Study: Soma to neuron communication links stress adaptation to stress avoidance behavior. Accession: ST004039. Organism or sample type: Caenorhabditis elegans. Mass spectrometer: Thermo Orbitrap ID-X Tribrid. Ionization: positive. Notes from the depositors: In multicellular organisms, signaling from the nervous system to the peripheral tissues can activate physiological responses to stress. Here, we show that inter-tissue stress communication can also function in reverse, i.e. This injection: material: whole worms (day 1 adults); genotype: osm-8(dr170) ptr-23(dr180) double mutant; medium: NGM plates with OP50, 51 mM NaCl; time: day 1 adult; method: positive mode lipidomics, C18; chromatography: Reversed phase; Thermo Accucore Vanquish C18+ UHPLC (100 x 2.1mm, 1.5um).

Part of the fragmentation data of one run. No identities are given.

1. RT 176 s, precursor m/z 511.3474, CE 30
59.0603:340 88.1118:345 89.0595:721 128.9562:316 133.0862:999 158.9691:282

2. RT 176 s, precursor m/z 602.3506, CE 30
111.0446:21 119.0852:999 120.0887:23 129.0547:26 133.0645:66 171.0479:24 253.1259:27 271.1358:78 421.2051:31 557.2938:27

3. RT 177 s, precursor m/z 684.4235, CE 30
86.0965:38 184.0731:999 185.0764:23 684.4286:44

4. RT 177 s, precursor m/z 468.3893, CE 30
82.0423:360 85.1010:389 88.1115:621 89.0598:999 133.0859:766 184.0721:370 261.7084:353 346.8058:407

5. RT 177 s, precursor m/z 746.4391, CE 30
86.0965:25 89.0598:22 184.0731:999 185.0774:21 746.4435:29

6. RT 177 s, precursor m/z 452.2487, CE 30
90.0414:659 94.1232:576 97.0652:753 113.0597:601 133.0866:999 155.9209:586 346.9110:664

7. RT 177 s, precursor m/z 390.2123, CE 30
56.0530:456 69.0292:446 88.1121:902 99.0437:999 116.0423:395 117.0873:487 123.1171:595 149.0233:655 303.1185:418 328.2528:433

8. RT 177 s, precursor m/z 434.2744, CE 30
64.9492:536 88.1118:999 97.0641:665 101.0595:465 201.2341:478

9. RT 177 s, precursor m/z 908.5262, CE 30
124.9997:27 184.0732:999 185.0764:28 725.4549:35

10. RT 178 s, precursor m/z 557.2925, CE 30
119.0852:999 133.0647:57

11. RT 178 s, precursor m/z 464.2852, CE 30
68.7128:701 76.3186:751 77.5577:857 113.0594:819 119.0806:841 184.6298:999 186.4146:848 240.2730:806

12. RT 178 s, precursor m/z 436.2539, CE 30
64.0066:801 97.0646:951 99.0440:926 109.0780:999 172.7952:770 178.9891:821 409.2466:800

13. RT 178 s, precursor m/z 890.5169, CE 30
124.9998:25 184.0731:999 707.4482:20 844.4762:23 890.5209:38

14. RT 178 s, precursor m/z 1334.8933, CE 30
166.1595:118 184.1695:500 277.1169:32 285.1808:77 341.0656:36 367.2585:43 385.2704:148 467.3490:114 668.4516:122 750.5289:94 951.6266:106 1033.7019:127 1234.7917:65 1334.8915:999

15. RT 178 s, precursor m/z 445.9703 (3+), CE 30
150.8729:198 202.1074:300 284.1866:228 284.6814:591 285.1844:400 334.7282:790 335.2271:408 412.2735:326 412.6077:380 445.9708:999 485.2858:320 585.3762:406 964.9434:225

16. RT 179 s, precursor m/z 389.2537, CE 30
59.0603:999 123.1166:921 143.0947:749 184.1336:721 193.1394:557 202.1067:507 216.1231:693 227.2751:523

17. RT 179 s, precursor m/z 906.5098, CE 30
184.0519:40 184.0731:999 185.0767:26 723.4468:30

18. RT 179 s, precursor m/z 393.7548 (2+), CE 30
88.1122:967 123.1172:722 142.9277:580 195.1236:999 231.1376:633 329.6440:557 347.6659:582 644.9531:621

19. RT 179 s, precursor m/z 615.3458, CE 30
71.0855:551 89.0596:965 130.0610:284 133.0858:999 139.9402:272

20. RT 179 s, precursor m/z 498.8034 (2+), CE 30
123.1166:448 159.0655:98 186.7459:58 202.1073:152 216.1228:999 217.1266:75 284.1857:142 284.6830:314 285.1850:91 291.1931:151 391.7428:666 392.2431:266 477.9167:62 485.2861:142 498.8021:402 699.4018:316 700.4111:68 742.4592:66

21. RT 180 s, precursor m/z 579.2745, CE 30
184.0726:23 303.9838:25 414.3127:33 561.2637:74 579.2736:999

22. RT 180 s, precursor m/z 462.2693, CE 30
88.1121:999 99.0443:754 102.1271:591 121.1347:560 385.2648:572

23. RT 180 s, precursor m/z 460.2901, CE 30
74.0962:383 88.1121:658 119.0853:999 188.9305:362 265.8075:369 412.4244:394

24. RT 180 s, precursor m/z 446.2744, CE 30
62.0952:327 88.1119:872 102.0909:384 102.1280:401 123.1171:999 184.1344:493 202.1075:521 257.1556:352 284.6847:718 285.1855:528 334.7262:856 335.2267:494

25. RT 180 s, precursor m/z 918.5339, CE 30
184.0520:39 184.0732:999 185.0776:24 427.0940:22 601.9262:22

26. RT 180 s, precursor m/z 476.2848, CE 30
184.1346:122 269.8686:123 307.1096:287 308.1149:369 363.1726:371 364.1741:999

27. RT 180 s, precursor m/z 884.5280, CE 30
104.1073:28 125.0001:27 184.0730:999 185.0760:29 728.1880:21

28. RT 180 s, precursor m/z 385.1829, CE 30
59.0605:508 71.9591:501 88.1117:729 97.0647:999 109.0649:645 255.1187:631

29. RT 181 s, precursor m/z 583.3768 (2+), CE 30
123.1165:229 184.1693:202 202.1071:155 216.1227:599 284.6833:122 285.1821:94 325.7223:113 334.7273:162 375.7663:187 376.2680:91 432.7822:169 476.3165:302 476.8185:148 485.2851:95 533.3321:132 583.3768:999 868.5521:194 869.5548:95

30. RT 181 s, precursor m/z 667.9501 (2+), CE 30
166.1590:67 184.1693:371 202.1065:91 285.1812:63 325.7214:52 334.7273:52 375.7682:91 385.2695:106 476.3171:182 476.8185:70 517.3552:339 517.8561:170 617.9058:182 618.4076:120 667.9503:999 868.5538:166 1151.7343:106 1152.7322:59

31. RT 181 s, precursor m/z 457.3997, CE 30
59.0601:87 60.0806:89 62.0952:65 116.0707:212 158.0802:86 398.3263:136 457.4028:999

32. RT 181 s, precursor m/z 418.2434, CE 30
60.2149:565 88.1119:999 102.1272:720 122.4497:513 153.5951:617

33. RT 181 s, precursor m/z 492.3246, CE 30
59.0604:76 87.9086:66 99.0446:75 141.0914:58 307.1092:256 351.2894:135 363.1718:999 419.2345:385 475.2950:65

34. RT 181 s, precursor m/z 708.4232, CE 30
86.0962:22 184.0731:999 185.0761:22 708.4171:31

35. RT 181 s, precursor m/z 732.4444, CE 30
86.0963:24 104.1071:29 184.0730:999 185.0767:22 732.4388:45

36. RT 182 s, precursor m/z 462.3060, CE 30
102.1273:856 123.0807:857 202.1101:636 282.9487:635 284.6843:970 334.7282:999 396.4406:665

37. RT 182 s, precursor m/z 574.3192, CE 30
119.0852:999 120.0882:25 129.0548:47 133.0644:62 171.0470:30 253.1254:26 271.1373:59 421.2065:25

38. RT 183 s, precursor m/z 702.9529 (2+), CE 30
166.1587:182 184.0731:837 202.1067:325 216.1229:452 285.1817:142 298.2014:272 312.7149:331 341.2439:208 423.3211:183 485.2859:138 495.3441:132 541.3466:165 574.3751:133 595.8922:122 636.9313:221 702.9528:999 1107.7043:148 1108.7115:134

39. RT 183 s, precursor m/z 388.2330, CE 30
79.9930:306 88.1119:999 128.9126:260 184.0738:634 220.8036:326

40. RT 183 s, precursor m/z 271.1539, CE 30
54.3927:856 60.3907:903 63.1425:985 65.6699:879 68.8744:841 100.0063:999

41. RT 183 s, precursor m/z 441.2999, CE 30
52.6849:438 68.2308:502 78.4010:443 102.0428:561 143.7396:487 195.1378:999 352.2722:549

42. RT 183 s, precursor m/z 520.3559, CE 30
138.9143:705 184.0721:999 196.6805:613

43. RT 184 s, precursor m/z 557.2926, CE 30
119.0852:999 133.0642:58

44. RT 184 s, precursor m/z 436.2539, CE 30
60.0811:994 96.6495:910 99.0020:998 126.3275:929 127.1537:999

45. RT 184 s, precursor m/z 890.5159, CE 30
184.0731:999 185.0773:32 707.4485:24 844.4832:30

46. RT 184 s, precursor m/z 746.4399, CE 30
86.0963:30 184.0732:999 746.4408:28

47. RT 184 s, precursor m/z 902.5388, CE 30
184.0730:999 185.0768:41

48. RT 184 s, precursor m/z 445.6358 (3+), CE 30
147.2823:169 184.1701:244 202.1074:345 234.1781:303 234.6810:155 272.1754:157 284.1859:228 284.6838:553 334.7292:854 335.2304:452 412.2735:367 412.6077:274 445.6347:999 585.3761:465 628.4212:196 827.1906:149

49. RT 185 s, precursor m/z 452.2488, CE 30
133.0859:999 174.0503:819 239.1489:902 252.2739:761

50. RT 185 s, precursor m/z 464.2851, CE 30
95.0857:968 97.0655:999 127.0140:854 236.1557:883

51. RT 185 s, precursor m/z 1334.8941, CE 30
166.1590:77 184.1694:543 202.1075:50 285.1813:73 302.1974:48 367.2567:35 385.2705:165 467.3477:96 568.3587:33 585.3711:36 668.4454:98 750.5255:67 851.5370:28 951.6248:98 1033.7026:110 1164.3779:29 1234.8065:103 1334.8925:999

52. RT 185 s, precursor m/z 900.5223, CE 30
104.1070:21 124.9993:23 184.0731:999 184.1044:25 900.5265:24

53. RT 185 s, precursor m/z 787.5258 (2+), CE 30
166.1598:107 184.0730:576 184.1699:137 202.1083:148 285.1819:82 341.2438:160 367.2556:69 423.3214:72 476.3191:106 476.8208:65 517.3550:126 617.9084:169 618.4165:73 636.9405:96 787.5268:999 868.5587:87 1151.7247:72 1152.7271:75

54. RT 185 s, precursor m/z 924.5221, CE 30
104.1067:26 124.9995:33 184.0730:999 185.0762:41 610.1082:20

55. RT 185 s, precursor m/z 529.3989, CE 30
88.1119:23 184.0730:999

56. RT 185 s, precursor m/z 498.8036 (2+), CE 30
104.1069:93 123.1166:290 159.0652:58 184.0741:106 202.1074:194 216.1228:999 217.1264:88 242.1395:64 284.1870:97 284.6833:234 285.1832:129 291.1954:134 391.7430:540 392.2452:192 485.2887:117 498.8042:380 699.4048:274 700.4139:86

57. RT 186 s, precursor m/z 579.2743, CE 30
64.3643:49 127.2981:29 184.0733:91 248.6155:33 271.6651:36 291.0392:34 579.2734:999

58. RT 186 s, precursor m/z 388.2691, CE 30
88.1119:999 123.1159:267 184.0737:801 295.1560:267

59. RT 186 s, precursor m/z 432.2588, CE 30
88.1118:999 89.8647:260 321.7081:277 426.7935:369

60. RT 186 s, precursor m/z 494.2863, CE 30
100.9705:73 123.1165:98 246.2931:80 353.2685:999 419.7610:80
